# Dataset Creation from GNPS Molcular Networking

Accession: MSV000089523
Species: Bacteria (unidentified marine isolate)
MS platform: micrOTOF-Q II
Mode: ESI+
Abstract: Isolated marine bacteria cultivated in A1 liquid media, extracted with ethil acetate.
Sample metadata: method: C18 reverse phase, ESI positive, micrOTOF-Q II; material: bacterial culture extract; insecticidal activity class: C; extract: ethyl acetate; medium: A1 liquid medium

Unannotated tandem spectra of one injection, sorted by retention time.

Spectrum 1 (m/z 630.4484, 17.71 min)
strong (>30%): 107.091 154.085 157.135 270.251 307.215 323.203 350.131 356.300 358.196 361.213 380.325 389.160 391.396 422.134 435.139 439.307 443.222 448.084 454.334 457.304 459.199 471.283 501.204 591.395 595.345 613.336 615.299 628.387

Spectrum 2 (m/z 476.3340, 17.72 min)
strong (>30%): 302.112 440.315 458.319 459.325
medium (5-30%): 91.046 104.064 105.068 121.067 123.071 135.024 145.068 282.065 289.206 298.224 303.122 314.101 315.104 323.115 338.274 355.262 356.289 363.128 439.285 442.331 443.240 457.294 459.165 460.336

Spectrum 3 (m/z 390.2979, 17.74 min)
strong (>30%): 337.252 338.258 354.280 355.267 356.288 372.291 373.293
medium (5-30%): 91.053 100.069 105.071 107.085 109.095 117.064 119.083 121.100 131.082 267.203 319.242 321.255 339.265 357.283 371.256 373.186 374.309
weak (<5%): 129.069 133.097 285.218 353.251

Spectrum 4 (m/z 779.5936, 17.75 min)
strong (>30%): 337.254 355.267 372.287 390.299 391.304 392.314
medium (5-30%): 319.244 338.258 339.260 354.278 356.286 357.292 373.295 374.296 393.319 394.303 399.251 779.589
weak (<5%): 100.067 297.219 321.254 353.229 375.294 393.184 404.101 413.272 452.323 453.309

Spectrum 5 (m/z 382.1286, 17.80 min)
strong (>30%): 296.092 364.113
medium (5-30%): 95.008 268.097 297.100 310.065 314.106 315.100 322.115 323.112 346.107 347.102 365.118 366.116 382.131
weak (<5%): 98.068 105.071 154.063 254.079 272.096 274.078 275.097 311.084 331.242 340.120 362.219 363.182 380.187

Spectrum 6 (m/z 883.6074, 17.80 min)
strong (>30%): 453.301 454.303 455.303
medium (5-30%): 132.106 268.094 279.077 290.103 340.153 344.102 353.153 380.107 391.220 402.333 424.297 425.288 440.240 441.189 456.275 457.210 458.241 463.055 466.298 496.226 503.313 504.141 505.154 715.716 752.206

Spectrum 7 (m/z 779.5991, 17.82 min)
strong (>30%): 351.215 372.296 382.129 389.275 390.307 391.300 424.312 453.294
medium (5-30%): 142.026 316.324 327.219 337.253 350.142 350.223 355.264 356.290 363.122 377.122 392.167 392.331 398.332 400.225 403.334 404.097 412.287 413.305 483.258 501.356

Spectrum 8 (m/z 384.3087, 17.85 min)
strong (>30%): 95.009 107.081 265.102 278.083 296.086 297.110 314.102 322.111 338.301 339.310 364.117 365.106 365.212
medium (5-30%): 120.074 121.055 127.052 259.086 263.107 268.174 269.174 299.756 301.231 309.085 310.088 326.172 341.240 367.205 382.136

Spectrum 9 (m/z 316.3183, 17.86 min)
strong (>30%): 316.320
weak (<5%): 93.015 95.085 98.100 106.089 107.076 109.055 110.079 113.093 115.045 117.058 120.084 125.055 130.105 132.033 133.079 135.824 265.202 269.118 271.201 272.174 273.708 276.201 281.169 283.093 296.140 296.283 299.081

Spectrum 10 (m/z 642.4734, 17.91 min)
strong (>30%): 642.471
weak (<5%): 98.092 105.037 115.079 130.058 232.054 277.095 280.101 291.079 292.173 296.810 303.233 331.129 335.135 349.110 382.404 439.211 449.265 461.220 578.312 584.230 587.383 591.381 601.257 609.372 624.451 639.375 640.380

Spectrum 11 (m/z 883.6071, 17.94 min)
strong (>30%): 453.299 454.298 455.299
medium (5-30%): 456.292 457.239 503.295 526.324
weak (<5%): 263.171 313.253 341.195 360.122 361.207 388.181 403.151 404.151 407.276 413.308 440.198 441.104 453.025 455.140 459.250 463.335 468.316 488.713 505.194 589.282 813.470

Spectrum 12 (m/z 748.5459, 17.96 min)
strong (>30%): 423.288 731.514 732.523
medium (5-30%): 271.185 277.107 307.267 308.213 316.104 317.116 317.202 319.181 320.145 321.235 323.178 365.261 366.244 375.241 386.206 387.197 413.300 424.307 453.294 481.350 569.273 597.414 655.441 733.527 746.404

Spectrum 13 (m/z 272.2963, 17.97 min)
strong (>30%): 68.042 91.059 103.056 105.070 109.087 115.064 123.026 144.082 256.093
medium (5-30%): 269.996

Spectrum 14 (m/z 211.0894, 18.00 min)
strong (>30%): 115.054
medium (5-30%): 114.055 116.054 140.047 141.053 168.069
weak (<5%): 89.026 90.042 94.064 98.043 99.016 102.041 105.071 107.060 113.048 118.060 119.069 121.094 128.056 131.083 132.029 138.122 142.073 144.080 169.073 170.110 193.074

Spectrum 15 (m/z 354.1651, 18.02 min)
strong (>30%): 354.164
medium (5-30%): 105.056 109.096 125.099 130.064 144.091 151.029 172.074 256.075 257.094 266.143 270.131 272.095 279.080 288.093 296.017 299.084 319.203 321.238 322.151 323.124 326.113 336.152 336.254 338.070 338.211 338.318 352.109

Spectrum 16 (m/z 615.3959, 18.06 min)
strong (>30%): 335.144 335.228 353.238 561.374 579.380 580.392 613.433 615.404
medium (5-30%): 119.086 121.097 133.092 301.145 316.109 317.237 322.245 323.269 327.124 353.131 354.163 501.203 578.831 581.416 595.116 597.397 598.413 599.348 600.322 612.361

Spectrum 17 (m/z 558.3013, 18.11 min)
strong (>30%): 558.305
weak (<5%): 275.074 276.092 277.097 278.097 290.106 291.123 292.121 304.106 316.128 330.146 428.214 442.213 443.211 521.361 522.289 538.296 540.295 541.300 555.298 556.286

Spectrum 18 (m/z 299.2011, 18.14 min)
strong (>30%): 299.201
medium (5-30%): 91.051 103.056 105.075 115.051 121.098 297.180
weak (<5%): 95.085 106.031 107.096 117.067 129.064 130.073 132.076 133.102 137.020 137.066 143.100 145.105 253.178 254.094 258.123 259.121 263.069 265.170 268.184 280.235 283.178

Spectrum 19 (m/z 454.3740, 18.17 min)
strong (>30%): 380.333 454.368
medium (5-30%): 98.088 350.296 381.348
weak (<5%): 91.057 97.002 105.068 107.076 109.120 120.085 146.065 295.112 311.123 326.154 340.143 351.297 365.299 381.129 387.225 404.262 415.275 419.312 436.294 437.336 439.165 452.180 452.332

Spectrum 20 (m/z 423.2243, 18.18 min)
strong (>30%): 107.085 371.257 372.258 421.263
medium (5-30%): 105.062 106.071 119.085 127.071 130.063 135.100 269.236 271.205 277.063 278.204 296.162 310.124 342.245 351.244 353.246 360.131 367.215 370.244 378.110 388.139 389.281 405.224 407.241 421.111

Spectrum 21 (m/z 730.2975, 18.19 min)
strong (>30%): 281.104 323.259 327.196 329.097 367.148 693.463 727.473 728.487 730.299
medium (5-30%): 282.094 282.181 299.110 305.245 308.159 316.325 340.074 346.732 349.189 369.153 415.288 453.188 543.386 573.341 578.266 643.239 694.473 695.493 696.159

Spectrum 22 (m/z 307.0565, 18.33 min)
strong (>30%): 275.084
medium (5-30%): 90.028 91.051 102.031 104.078 105.066 106.077 109.063 109.104 113.086 117.066 129.057 130.071 144.042 147.063 229.027 260.120 262.181 263.076 276.085 279.191 281.066 287.196 288.211 289.184 290.233 291.128 291.234

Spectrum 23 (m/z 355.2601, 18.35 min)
strong (>30%): 91.052 92.043 101.068 105.068 109.115 115.054 119.082 121.096 130.058 149.020 173.138 260.068 261.212 262.143 268.075 273.221 281.164 287.014 301.183 303.236 309.211 313.090 319.216 320.250 329.081 330.887 338.118 339.106

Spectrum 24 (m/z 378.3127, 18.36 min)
strong (>30%): 378.313
medium (5-30%): 358.256 361.244 363.130 376.139
weak (<5%): 91.051 93.072 98.089 100.014 106.117 107.075 121.052 147.046 150.129 172.130 258.064 268.141 269.087 281.091 316.234 323.202 330.938 333.143 337.233 348.098 359.181 363.300 376.296

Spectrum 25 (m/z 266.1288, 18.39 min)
strong (>30%): 99.053 109.011 117.066 119.093 123.044 130.091 135.008 147.116 163.143 248.124 264.073
medium (5-30%): 164.168

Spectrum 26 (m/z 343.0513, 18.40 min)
strong (>30%): 343.055
medium (5-30%): 98.979 128.043 254.113 261.058 270.102 297.089 299.063 300.072 309.126 314.043 324.137 327.273 341.209
weak (<5%): 95.082 96.084 124.042 155.060 243.090 259.056 271.135 277.218 293.240 298.061 310.173 325.021 340.370 341.039

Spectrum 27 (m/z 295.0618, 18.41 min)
strong (>30%): 91.049 92.062 95.083 105.069 111.058 113.027 119.033 222.767 255.181 261.289 266.074 269.053 270.147 275.185 277.219 278.207 279.050 293.157
medium (5-30%): 103.984 106.958 108.017 130.063 247.926 251.111 264.091 292.749 293.289

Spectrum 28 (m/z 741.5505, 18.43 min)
strong (>30%): 312.137 741.542
medium (5-30%): 111.041 154.089 266.129 313.123 319.180 353.205 356.316 373.336 427.234 429.258 430.254 431.276 739.499
weak (<5%): 99.035 270.083 301.127 305.204 323.242 342.228 366.164 403.246 477.138 554.307 723.457 738.438 739.349

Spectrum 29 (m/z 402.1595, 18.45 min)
strong (>30%): 374.169 375.166 402.160
medium (5-30%): 281.112 338.305 351.230 357.141 366.300 372.158
weak (<5%): 95.079 103.046 119.087 253.090 269.101 279.106 280.094 299.136 314.229 333.142 347.172 348.182 367.309 369.247 373.148 382.325 385.231 387.251 400.350

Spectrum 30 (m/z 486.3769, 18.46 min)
strong (>30%): 486.376
medium (5-30%): 101.062 105.065 110.933 111.064 116.042 120.076 121.063 122.102 142.075 154.074 265.088 278.116 281.231 310.083 314.113 330.128 337.207 351.127 407.284 417.193 425.145 431.314 433.300 467.250 469.320 470.263 484.232
